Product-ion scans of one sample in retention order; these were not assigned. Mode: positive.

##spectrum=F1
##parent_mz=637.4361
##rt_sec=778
Ion m/z,Abundance
95.0852,9
109.1009,15
119.0868,8
123.1172,9
131.0844,12
137.1308,11
143.0856,56
145.1008,10
157.1023,10
159.1155,14
173.1318,18
189.0901,40
191.1055,9
199.1463,27
203.1085,11
233.1519,11
245.1549,32
255.2098,72
256.2138,16
283.2063,26
301.2148,100
302.2197,22

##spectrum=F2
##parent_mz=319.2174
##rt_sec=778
Ion m/z,Abundance
69.0678,27
81.0696,43
93.0709,24
95.0846,43
105.0684,54
107.0861,25
119.0865,42
123.1175,33
131.0843,47
143.0856,100
145.1006,41
147.0780,22
147.1167,24
157.1021,27
159.1139,42
161.1312,21
171.1156,23
173.1343,42
175.1476,23
187.1511,20
199.1485,44
255.2095,45

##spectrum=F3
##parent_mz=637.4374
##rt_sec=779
Ion m/z,Abundance
109.1009,11
123.1153,9
131.0854,12
137.1318,12
143.0851,53
145.1006,10
157.1013,11
159.1147,11
173.1320,19
175.0740,10
189.0902,39
191.1056,9
199.1464,18
219.1344,13
233.1508,9
245.1527,22
255.2100,68
256.2160,12
283.2061,24
301.2155,100
302.2195,22
319.2253,11

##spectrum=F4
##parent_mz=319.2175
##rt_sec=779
Ion m/z,Abundance
69.0698,49
81.0686,27
93.0694,25
95.0845,34
105.0691,44
107.0875,23
109.1019,30
119.0836,31
129.0695,34
131.0861,86
133.1018,30
143.0853,100
145.1007,61
147.1158,28
157.1013,35
159.1198,32
173.1314,26
185.1335,25
199.1508,34
245.1518,25
255.2086,36
301.2166,28

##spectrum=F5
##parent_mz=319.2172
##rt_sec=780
Ion m/z,Abundance
69.0686,34
81.0694,42
95.0857,39
105.0689,40
107.0837,18
109.1003,33
119.0847,22
131.0867,49
133.0990,19
143.0855,100
145.1009,31
149.1299,15
157.1000,36
159.1160,27
171.1150,26
173.1316,43
175.1480,15
185.1317,21
187.1483,19
199.1473,46
255.2117,43
301.2150,20

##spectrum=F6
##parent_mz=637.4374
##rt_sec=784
Ion m/z,Abundance
105.0690,4
109.1011,5
123.1163,4
131.0859,4
143.0854,8
145.1008,4
149.0972,4
173.1327,5
175.0743,5
189.0913,11
189.1619,5
199.1463,7
245.2253,10
255.2098,34
256.2145,7
273.2203,60
274.2225,12
283.2039,6
301.2151,100
302.2183,21
319.2254,39
320.2289,8

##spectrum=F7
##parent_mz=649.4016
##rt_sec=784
Ion m/z,Abundance
189.0900,12
255.1359,30
273.1493,24
297.1807,16
299.2053,25
315.2033,27
316.1946,14
413.2668,12
567.3764,37
568.3877,20
578.3610,14
585.3926,54
586.3870,27
595.3721,55
603.3970,35
604.4103,15
613.3826,100
613.4973,27
614.3961,42
631.3947,95
632.3984,44
633.4036,18

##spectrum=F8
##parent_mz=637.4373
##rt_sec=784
Ion m/z,Abundance
105.0694,4
109.1009,5
119.0845,3
131.0853,4
143.0845,5
149.0945,6
149.1306,4
175.0753,5
189.0901,8
189.1628,6
199.1474,6
217.1575,4
245.2249,11
255.2093,34
256.2136,6
273.2198,67
274.2227,14
283.2044,4
301.2150,100
302.2184,21
319.2252,43
320.2292,9

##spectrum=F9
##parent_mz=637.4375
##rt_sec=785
Ion m/z,Abundance
105.0693,4
109.1009,4
131.0840,4
143.0850,4
145.1004,4
149.0952,6
149.1306,3
161.0942,4
175.0749,5
189.0902,7
189.1639,6
199.1485,6
217.1578,4
245.2250,12
255.2098,32
256.2135,7
273.2205,67
274.2238,14
301.2151,100
302.2187,21
319.2254,43
320.2297,8

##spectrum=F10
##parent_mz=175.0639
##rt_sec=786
Ion m/z,Abundance
67.0558,15
77.0394,10
79.0543,10
81.0712,12
91.0539,100
92.0595,7
93.0747,4
95.0501,4
105.0681,16
109.1012,10
115.0544,8
116.0611,21
117.0665,17
117.0995,4
119.0867,20
128.0719,5
129.0700,20
131.0854,58
132.0901,8
133.0959,6
135.0383,5
157.0669,5

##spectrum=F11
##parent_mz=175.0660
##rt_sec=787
Ion m/z,Abundance
65.0371,5
79.0531,11
81.0709,18
91.0532,100
92.0601,8
95.0838,5
105.0715,21
107.1029,6
115.0554,9
116.0654,9
117.0689,8
119.0858,12
120.0911,6
128.0639,5
129.0692,31
130.0883,6
131.0858,52
132.0895,5
133.1017,6
145.1000,5
155.0885,6
157.0674,5

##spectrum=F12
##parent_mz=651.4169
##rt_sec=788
Ion m/z,Abundance
175.0787,13
189.0894,18
231.1350,24
241.1241,13
241.1955,16
255.2088,29
259.1382,11
269.1888,17
273.2173,47
277.1404,12
287.2003,82
288.2036,14
297.1831,51
298.1811,10
301.2169,44
302.2169,12
315.1947,100
316.1964,27
317.1968,10
319.2263,31
333.2061,44
631.3860,10

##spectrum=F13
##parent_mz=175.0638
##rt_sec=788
Ion m/z,Abundance
65.0371,8
67.0566,6
79.0545,7
81.0809,8
91.0541,100
92.0579,4
93.0717,8
95.0818,6
105.0673,18
106.0657,4
107.0806,4
115.0542,4
116.0620,30
117.0733,10
119.0913,6
128.0628,8
129.0702,17
130.0751,5
131.0852,36
155.0912,5
157.0724,9

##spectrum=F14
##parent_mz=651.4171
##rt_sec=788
Ion m/z,Abundance
109.1021,13
175.0749,16
189.0871,11
205.1219,11
231.1379,20
241.1230,11
241.1911,16
255.2091,24
259.1282,11
269.1905,20
273.2200,33
287.1993,93
288.2035,20
297.1833,65
298.1920,16
301.2150,58
302.2211,11
315.1956,100
316.1992,23
319.2236,23
333.2063,52
334.2086,10

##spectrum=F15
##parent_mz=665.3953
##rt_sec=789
Ion m/z,Abundance
95.0864,9
175.0740,11
189.0868,8
191.1107,8
205.0843,8
217.1223,9
223.0960,9
231.1369,20
241.1208,13
241.1911,12
259.1251,11
269.1877,24
277.1361,8
287.1993,88
288.2007,19
297.1816,72
298.1919,10
301.2179,9
315.1938,100
316.1976,18
333.2048,43
334.2052,14

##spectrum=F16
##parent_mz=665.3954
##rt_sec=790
Ion m/z,Abundance
95.0844,6
109.1028,6
149.0601,6
159.1157,5
175.0749,9
205.1168,6
217.1227,5
231.1388,18
241.1225,7
241.1915,17
259.1348,8
269.1896,18
270.1888,7
277.1437,5
287.1998,77
288.2047,14
297.1854,55
298.1884,10
315.1937,100
316.1978,23
333.2032,45
334.2116,7

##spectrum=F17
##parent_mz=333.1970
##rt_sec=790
Ion m/z,Abundance
69.0689,100
83.0854,37
91.0527,40
95.0856,47
109.1006,40
117.0700,80
129.0694,70
131.0855,59
135.0415,45
143.0858,37
145.1017,41
149.0604,53
159.1148,49
161.0616,29
171.1141,33
175.0764,45
185.1348,29
231.1392,31
241.1928,36
287.1964,35
297.1812,58
315.1950,52

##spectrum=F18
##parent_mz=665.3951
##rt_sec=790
Ion m/z,Abundance
109.1003,6
149.0574,5
175.0764,10
177.0885,5
189.0928,5
205.0898,5
205.1177,8
231.1359,13
241.1207,10
241.1934,17
247.1317,7
259.1331,8
269.1895,18
277.1426,7
287.2000,84
288.2014,17
297.1838,55
298.1870,14
315.1941,100
316.1988,18
333.2036,51
334.2051,13

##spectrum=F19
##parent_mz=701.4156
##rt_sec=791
Ion m/z,Abundance
95.0840,3
109.1012,3
175.0766,7
177.0914,4
205.1212,5
209.0792,3
217.1208,3
231.1370,11
241.1216,8
241.1940,10
247.1286,6
259.1307,7
269.1919,14
277.1498,6
287.2002,72
288.2027,14
297.1833,42
298.1870,11
315.1941,100
316.1991,23
333.2066,56
334.2068,12

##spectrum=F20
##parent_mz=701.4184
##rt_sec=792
Ion m/z,Abundance
95.0852,5
149.0615,4
175.0735,8
205.1217,5
209.0800,4
231.1354,12
241.1224,7
241.1969,11
247.1295,4
249.1123,4
259.1326,6
263.1277,5
269.1916,14
277.1430,7
287.2000,77
288.2024,14
297.1839,49
298.1858,10
315.1947,100
316.1974,19
333.2062,62
334.2067,13

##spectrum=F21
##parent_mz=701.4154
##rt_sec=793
Ion m/z,Abundance
109.1012,5
175.0757,8
191.0998,3
203.1052,4
205.1239,5
223.0951,4
231.1409,12
241.1222,8
241.1957,10
247.1315,6
259.1310,8
269.1866,13
270.1857,3
277.1430,6
287.1997,88
288.2046,16
297.1832,45
298.1862,13
315.1941,100
316.1980,23
333.2060,65
334.2065,14

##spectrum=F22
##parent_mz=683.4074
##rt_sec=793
Ion m/z,Abundance
69.0700,5
151.1478,4
175.0766,8
205.1221,6
217.1237,4
231.1382,10
241.1256,8
241.1931,12
247.1298,4
251.1785,4
259.1382,9
263.1237,5
269.1932,16
277.1398,5
287.1992,81
288.2056,15
297.1843,58
298.1887,12
315.1951,100
316.1968,21
333.2039,47
334.2077,13

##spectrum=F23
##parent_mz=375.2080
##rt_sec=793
Ion m/z,Abundance
67.0527,11
83.0489,85
95.0485,100
95.0812,15
97.1010,12
113.0955,18
135.0763,19
173.1303,11
191.1425,18
192.1428,11
201.1259,56
202.1314,13
219.1295,12
231.1383,12
241.1212,11
241.1944,13
269.1894,17
287.1998,13
293.1803,11
297.1883,36
315.1965,43
333.2099,14

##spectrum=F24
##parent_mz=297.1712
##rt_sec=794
Ion m/z,Abundance
81.0681,36
93.0667,36
95.0850,49
107.0511,52
107.0834,43
117.0689,38
119.0853,59
121.1010,56
133.1033,66
136.1128,37
141.0681,44
142.0757,38
143.0918,36
173.1307,35
182.1040,40
183.1161,49
191.1414,83
201.1283,35
219.1402,65
226.1387,46
227.1218,58
241.1185,100

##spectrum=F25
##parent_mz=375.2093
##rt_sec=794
Ion m/z,Abundance
67.0533,24
83.0495,45
95.0489,100
95.0825,12
96.0512,12
107.0845,8
113.0947,13
119.0841,13
123.1178,11
159.1155,11
175.1461,16
177.1262,11
191.1414,25
201.1264,53
219.1437,7
241.1962,8
269.1868,20
287.1978,14
297.1875,18
315.1958,36
316.1940,13
333.2031,8

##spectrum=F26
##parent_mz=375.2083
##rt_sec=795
Ion m/z,Abundance
67.0541,20
83.0480,66
95.0488,100
95.0846,10
96.0509,15
113.0970,9
119.0858,9
121.1011,9
133.1020,9
149.0957,7
161.1273,7
173.1315,9
175.1425,8
191.1432,26
201.1259,46
202.1285,12
219.1373,7
231.1353,9
269.1855,14
287.2045,14
297.1855,14
315.1946,44

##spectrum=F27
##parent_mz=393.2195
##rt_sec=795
Ion m/z,Abundance
95.0491,60
95.0835,14
119.0858,22
133.1048,37
173.1339,10
175.1460,53
191.1422,100
192.1460,11
201.1262,70
202.1272,21
203.1414,16
209.1517,12
219.1360,89
220.1341,14
237.1488,24
251.1705,15
255.1582,26
297.1696,61
298.1666,26
315.1946,14
376.2576,82
377.2579,28

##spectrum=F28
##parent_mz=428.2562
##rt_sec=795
Ion m/z,Abundance
95.0489,100
95.0855,24
113.0949,87
119.0832,23
133.1017,21
165.0910,18
175.1448,52
191.1433,62
193.1594,19
201.1264,97
202.1300,20
219.1366,75
231.1424,25
237.1498,36
255.1594,30
269.1902,27
297.1732,93
298.1783,22
315.1940,51
333.2042,22
375.2167,58
376.2229,16

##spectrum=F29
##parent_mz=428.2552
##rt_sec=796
Ion m/z,Abundance
83.0487,18
95.0498,68
95.0837,19
113.0958,61
119.0865,19
133.1015,23
173.1308,20
175.1472,27
191.1450,69
201.1263,100
203.1440,28
219.1397,50
231.1385,25
237.1482,40
241.1937,21
255.1619,21
269.1924,21
297.1759,95
315.1938,56
316.2031,19
333.2050,36
375.2180,65

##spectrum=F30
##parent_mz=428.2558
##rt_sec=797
Ion m/z,Abundance
95.0483,74
95.0839,30
113.0958,63
133.1013,23
173.1328,12
175.1480,31
191.1421,65
192.1422,23
201.1268,100
202.1297,21
202.1697,14
203.1475,16
219.1355,54
231.1381,15
237.1512,27
255.1561,22
269.1867,19
297.1714,79
298.1754,32
315.1908,39
333.2039,24
375.2184,51

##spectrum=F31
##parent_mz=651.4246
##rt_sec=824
Ion m/z,Abundance
109.1013,7
111.1178,8
143.0820,8
145.0952,12
161.0936,8
187.0733,11
189.1262,10
229.1547,11
243.1348,20
243.2567,7
253.1902,36
257.1761,8
261.1478,11
263.1861,8
271.2076,34
272.2025,15
281.1902,13
282.1994,9
299.1981,100
300.2031,16
317.2042,38
336.2235,9

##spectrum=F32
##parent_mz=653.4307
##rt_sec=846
Ion m/z,Abundance
109.1017,14
119.0875,10
129.0720,11
131.0854,18
185.1324,10
243.1846,10
253.1898,12
255.2070,19
271.2082,21
273.2118,13
283.2088,16
289.2129,25
299.1993,31
300.2185,13
301.2155,33
317.2114,36
319.2284,15
617.4256,19
618.4183,20
635.4240,100
636.4278,38
637.4263,11

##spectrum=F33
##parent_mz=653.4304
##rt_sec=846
Ion m/z,Abundance
109.1039,6
131.0833,11
145.1004,9
245.2253,5
253.1927,8
255.2081,8
271.2028,17
273.2189,21
283.2048,10
289.2149,11
299.1992,38
300.2074,8
301.2158,43
302.2193,6
317.2096,21
318.2187,8
319.2199,10
617.4090,17
618.4250,10
635.4249,100
636.4305,49
637.4333,12

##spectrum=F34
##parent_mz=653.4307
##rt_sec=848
Ion m/z,Abundance
109.0993,6
131.0858,10
189.0897,5
199.1434,6
253.1926,7
255.2091,10
271.2048,15
273.2193,16
283.2068,9
289.2137,12
299.1978,36
300.2036,8
301.2137,34
302.2170,8
317.2076,29
318.2103,4
319.2245,11
617.4108,27
618.4210,10
635.4265,100
636.4307,45
637.4448,8

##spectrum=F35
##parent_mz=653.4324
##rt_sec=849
Ion m/z,Abundance
109.1001,5
127.1101,6
131.0840,9
185.1332,5
253.1940,10
255.2123,13
271.2042,19
273.2211,16
283.2041,11
289.2150,10
299.2002,38
300.2007,8
301.2134,30
302.2187,8
317.2100,21
318.2114,7
319.2231,16
617.4160,22
618.4219,14
635.4268,100
636.4312,40
637.4393,9

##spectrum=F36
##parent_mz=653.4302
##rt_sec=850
Ion m/z,Abundance
109.0999,7
127.1110,5
131.0850,11
173.1314,5
253.1945,8
255.2107,14
271.2054,15
272.2081,5
273.2190,20
283.2024,12
289.2142,14
299.2007,33
300.2002,9
301.2156,31
302.2169,6
317.2114,19
319.2262,12
617.4180,24
618.4178,13
635.4274,100
636.4320,42
637.4323,10

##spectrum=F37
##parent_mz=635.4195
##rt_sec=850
Ion m/z,Abundance
69.0685,6
99.0797,5
109.1009,5
133.1006,5
137.1265,6
145.1038,7
245.2241,5
253.1942,6
255.2183,7
271.2064,10
283.2044,16
285.0822,17
289.2143,8
299.1954,20
300.2068,5
301.0703,9
301.2144,9
317.2116,14
319.2236,9
617.4157,26
618.4163,17
635.4233,100

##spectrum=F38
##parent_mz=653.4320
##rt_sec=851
Ion m/z,Abundance
127.1114,7
131.0844,12
189.0901,7
253.1940,11
255.2079,19
271.2070,21
273.2201,16
283.1989,9
289.2159,10
299.1997,37
300.2055,8
301.2152,29
302.2166,6
317.2085,25
318.2117,7
319.2215,13
617.4141,31
618.4167,16
618.4728,7
635.4258,100
636.4285,47
637.4370,8

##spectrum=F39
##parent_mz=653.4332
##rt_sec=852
Ion m/z,Abundance
109.0999,7
131.0849,15
145.1020,7
199.1517,8
245.2249,6
253.1912,15
255.2123,19
271.2022,32
273.2172,25
283.1999,15
289.2115,16
299.2003,57
300.1996,14
301.2163,37
317.2081,30
318.2113,8
319.2263,16
617.4240,28
618.4188,21
635.4272,100
636.4246,50
637.4449,9

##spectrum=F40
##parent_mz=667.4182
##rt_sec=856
Ion m/z,Abundance
105.0697,14
131.0848,18
161.0513,12
185.1307,11
189.1601,16
239.1775,17
255.2112,14
271.2097,22
273.2232,23
281.1814,14
283.2079,23
285.1807,25
299.1985,33
301.2133,38
313.1745,22
317.2070,20
331.1861,27
333.2075,15
631.3963,26
632.4081,13
649.4054,100
650.4058,48

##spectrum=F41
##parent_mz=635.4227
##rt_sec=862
Ion m/z,Abundance
95.0871,5
105.0655,4
131.0815,5
133.1021,4
143.0829,3
145.1038,4
159.1132,7
185.1356,5
187.1531,4
199.1512,3
199.1921,3
255.2080,4
271.2058,5
273.2278,7
285.0722,5
289.2226,4
299.2006,10
301.0675,3
301.2132,6
319.2289,5
617.4102,4
635.4265,100

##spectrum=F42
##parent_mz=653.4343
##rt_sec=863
Ion m/z,Abundance
123.1175,9
127.1148,9
131.0865,12
185.1336,9
253.1987,9
255.2034,17
271.2050,25
273.2190,16
289.2193,20
290.2182,9
299.2024,50
300.2040,14
301.2216,42
302.2312,8
317.2087,36
318.2171,10
319.2271,19
617.4307,18
618.4218,8
635.4291,100
636.4310,44
637.4254,18

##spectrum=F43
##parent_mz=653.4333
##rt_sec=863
Ion m/z,Abundance
131.0865,13
171.1133,9
185.1312,8
253.1975,16
255.2041,15
256.2116,9
271.2061,36
272.2061,13
273.2172,27
274.2206,12
283.2008,11
289.2181,33
299.2009,49
301.2132,33
302.2137,16
317.2111,37
318.2104,19
319.2258,22
617.4161,25
618.4194,10
635.4234,100
636.4313,46

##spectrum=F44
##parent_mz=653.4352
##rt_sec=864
Ion m/z,Abundance
109.1010,8
131.0827,13
253.1934,11
255.2087,16
271.2025,32
273.2213,24
283.2014,10
289.2136,26
299.1999,47
300.2093,14
301.2122,27
302.2168,9
317.2104,44
318.2127,14
319.2256,16
335.2265,8
617.4169,17
618.4156,9
635.4258,100
636.4275,55
637.4240,9
653.4420,11

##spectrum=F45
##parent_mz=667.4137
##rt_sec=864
Ion m/z,Abundance
239.1758,17
240.1783,13
253.1934,17
257.1970,15
271.2060,23
285.1878,29
287.1937,22
299.2001,22
300.1962,15
301.2135,22
313.1717,26
315.1915,32
317.2101,22
319.2252,21
331.1929,33
333.2019,15
603.3987,26
604.4144,13
631.4098,20
632.3816,19
649.4094,100
650.4119,56

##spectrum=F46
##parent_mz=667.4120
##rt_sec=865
Ion m/z,Abundance
111.1152,12
131.0867,21
239.1786,19
255.2106,16
271.2043,31
273.2199,23
285.1839,33
287.1984,21
299.2013,46
301.2173,36
303.1891,14
313.1796,26
315.1938,27
317.2088,17
331.1906,30
333.2042,14
603.3982,26
604.4028,18
631.3837,12
649.4095,100
650.4033,39
667.4029,14

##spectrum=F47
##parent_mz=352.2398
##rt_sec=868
Ion m/z,Abundance
69.0713,14
91.0554,9
95.0849,11
117.0722,13
119.0818,6
123.1164,6
129.0705,8
131.0828,7
135.0423,10
149.0623,16
161.0622,6
173.0567,6
187.0742,15
201.0905,12
201.1225,6
205.1192,8
215.1016,11
243.1389,8
261.1825,8
299.1983,100
300.2026,23
317.2030,6

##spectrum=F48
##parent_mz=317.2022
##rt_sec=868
Ion m/z,Abundance
69.0688,69
81.0691,15
83.0847,13
91.0540,32
93.0672,15
95.0840,23
105.0699,23
109.0988,15
117.0699,36
119.0839,18
129.0687,20
131.0844,26
135.0449,32
143.0845,25
149.0596,27
159.1157,13
187.0736,17
189.0889,15
201.0911,13
243.1403,17
299.1999,100
300.2047,16

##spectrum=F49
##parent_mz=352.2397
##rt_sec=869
Ion m/z,Abundance
69.0693,21
81.0674,8
83.0825,6
91.0528,6
95.0858,10
105.0684,6
109.0999,8
117.0695,11
129.0690,7
135.0421,14
143.0856,6
145.0998,8
149.0599,16
161.0626,9
187.0745,11
201.0885,11
215.1068,9
243.1385,9
261.1837,9
299.1987,100
300.2045,17
317.2075,9

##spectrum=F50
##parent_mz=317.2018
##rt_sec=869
Ion m/z,Abundance
69.0695,68
81.0692,21
91.0534,28
95.0845,20
105.0704,22
107.0832,14
109.1005,21
117.0695,33
119.0851,15
129.0688,15
131.0481,13
131.0845,25
135.0442,36
143.0842,18
145.0993,16
149.0584,28
187.0760,19
189.0916,16
201.0904,16
243.1381,17
299.1991,100
300.2032,20

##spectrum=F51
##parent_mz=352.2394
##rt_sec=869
Ion m/z,Abundance
69.0684,17
81.0673,7
83.0835,5
91.0538,12
95.0849,8
109.1028,4
117.0694,10
129.0681,7
135.0422,10
143.0851,6
149.0604,18
161.0574,6
163.0698,5
177.0904,4
187.0749,12
215.1085,5
243.1362,6
271.2008,6
299.1999,100
300.2041,22
301.2019,5
317.2056,7

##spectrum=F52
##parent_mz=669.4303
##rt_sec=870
Ion m/z,Abundance
119.0869,5
229.1908,4
231.1394,4
233.1459,5
253.1943,4
255.2162,6
271.2009,16
272.2079,4
281.1875,4
289.2133,8
289.2610,4
299.1996,58
300.2058,15
315.1903,7
317.2108,100
318.2145,24
319.2124,5
335.2187,50
336.2204,12
632.3922,4
649.3969,4
650.3972,4

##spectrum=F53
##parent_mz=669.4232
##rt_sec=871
Ion m/z,Abundance
95.0812,4
111.1158,5
143.0789,4
187.0698,6
197.1361,5
233.1466,4
243.1371,6
243.2067,4
253.1932,8
271.2035,16
281.1958,6
289.2124,10
299.1971,48
300.2034,12
301.2133,7
315.2003,10
317.2084,100
318.2149,28
335.2187,62
336.2177,10
649.3968,5
650.4241,5

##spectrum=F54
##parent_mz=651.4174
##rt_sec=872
Ion m/z,Abundance
95.0843,13
131.0900,14
143.0852,12
159.1205,13
189.0885,13
197.1256,11
253.1929,14
271.2031,37
273.2181,11
281.1879,14
283.2134,12
287.1971,13
289.2265,16
297.1824,16
299.1993,100
300.2132,16
301.2133,26
315.1934,11
317.2099,61
319.2180,11
635.4358,27
651.4102,18

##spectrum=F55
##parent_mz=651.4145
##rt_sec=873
Ion m/z,Abundance
119.0849,8
127.1104,11
197.1280,8
201.1635,10
203.1065,9
243.1519,9
253.1979,8
255.1458,9
255.2214,13
271.2017,20
281.1920,14
287.2030,10
289.2118,14
297.1918,8
299.1992,100
300.2073,12
301.2114,16
317.2072,63
318.2076,9
335.2265,16
635.4219,18
636.4361,12

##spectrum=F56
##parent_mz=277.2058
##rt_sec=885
Ion m/z,Abundance
67.0565,17
69.0692,17
77.0409,9
79.0532,94
81.0692,25
91.0523,27
93.0693,100
94.0728,18
95.0835,24
103.0535,17
105.0724,12
107.0843,52
109.1004,15
119.0858,13
121.1003,29
123.0779,10
131.0472,40
133.0989,24
135.1164,33
147.1132,11
149.1332,12
163.1482,8

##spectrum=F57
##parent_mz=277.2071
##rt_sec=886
Ion m/z,Abundance
67.0555,17
69.0670,16
77.0367,9
79.0537,66
81.0712,26
91.0538,29
93.0694,100
94.0738,9
95.0845,19
103.0553,6
105.0693,16
107.0859,49
109.0988,10
119.0844,26
121.1014,32
123.1199,10
131.0495,24
133.1020,9
134.1010,9
135.1166,21
136.1255,7
149.1275,6

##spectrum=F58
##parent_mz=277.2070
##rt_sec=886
Ion m/z,Abundance
67.0548,19
69.0683,19
77.0391,9
79.0531,76
81.0694,22
83.0906,5
91.0536,17
93.0690,100
95.0852,17
105.0683,8
107.0859,39
109.1000,15
119.0836,12
121.1034,24
122.1024,9
131.0538,11
131.0836,10
133.0997,10
135.1169,43
136.1171,7
137.0693,5
149.1336,11

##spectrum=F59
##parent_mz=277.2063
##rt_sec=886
Ion m/z,Abundance
67.0518,17
69.0685,13
77.0386,11
79.0553,51
80.0527,5
81.0686,15
91.0545,14
93.0685,100
94.0740,9
95.0862,15
97.0634,6
105.0690,10
107.0860,42
108.0864,6
109.1040,8
119.0811,5
121.1004,24
122.1142,8
123.1200,5
133.1019,10
135.1152,22
149.1399,6

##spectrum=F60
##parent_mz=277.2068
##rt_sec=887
Ion m/z,Abundance
67.0555,18
69.0674,10
77.0370,18
79.0529,77
80.0552,6
81.0689,37
82.0707,7
91.0551,34
93.0698,100
94.0743,10
95.0846,38
105.0714,16
107.0832,34
108.0880,13
119.0831,12
121.1008,40
122.1006,7
131.0528,10
133.0984,13
135.1176,30
147.1199,8
149.1304,8

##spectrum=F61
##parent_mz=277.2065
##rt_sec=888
Ion m/z,Abundance
67.0557,16
69.0686,7
71.0503,6
77.0373,19
79.0539,86
81.0686,35
83.0810,13
91.0526,17
93.0692,100
94.0722,9
95.0833,26
97.1001,5
105.0692,22
107.0864,47
109.1007,9
121.1009,32
123.1173,6
133.1049,10
135.1165,32
147.1137,6
149.1290,9
244.0721,7

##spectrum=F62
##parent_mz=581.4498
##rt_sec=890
Ion m/z,Abundance
69.0686,8
81.0664,10
109.1043,9
117.0884,7
121.1067,7
131.0811,10
133.0703,10
147.1152,8
159.1138,8
161.0973,7
173.1349,9
185.1290,9
199.1525,8
203.1408,9
205.1568,12
217.1630,8
255.2098,40
261.2162,8
273.2186,34
274.2199,10
291.2308,100
292.2365,15

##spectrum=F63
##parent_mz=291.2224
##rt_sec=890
Ion m/z,Abundance
69.0698,100
79.0542,30
81.0688,65
91.0522,44
93.0704,59
95.0846,85
97.0644,30
105.0684,60
107.0497,52
107.0851,73
109.0999,43
119.0849,55
121.1014,48
131.0860,54
133.0997,68
143.0842,41
145.1003,66
147.1186,48
149.1264,28
159.1140,42
161.1285,35
199.1510,31

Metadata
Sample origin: Eremophila crenulata
Instrument: micrOTOF-Q II
Study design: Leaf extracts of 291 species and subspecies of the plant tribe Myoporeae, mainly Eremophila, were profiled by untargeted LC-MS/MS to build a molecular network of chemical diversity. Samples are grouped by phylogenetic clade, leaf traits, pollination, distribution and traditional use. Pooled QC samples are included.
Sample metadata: phylogenetic clade: h11; setting: eremean; material: leaf extract
Project: Plant tribe Myoporeae: 291 species and subspecies
Keywords: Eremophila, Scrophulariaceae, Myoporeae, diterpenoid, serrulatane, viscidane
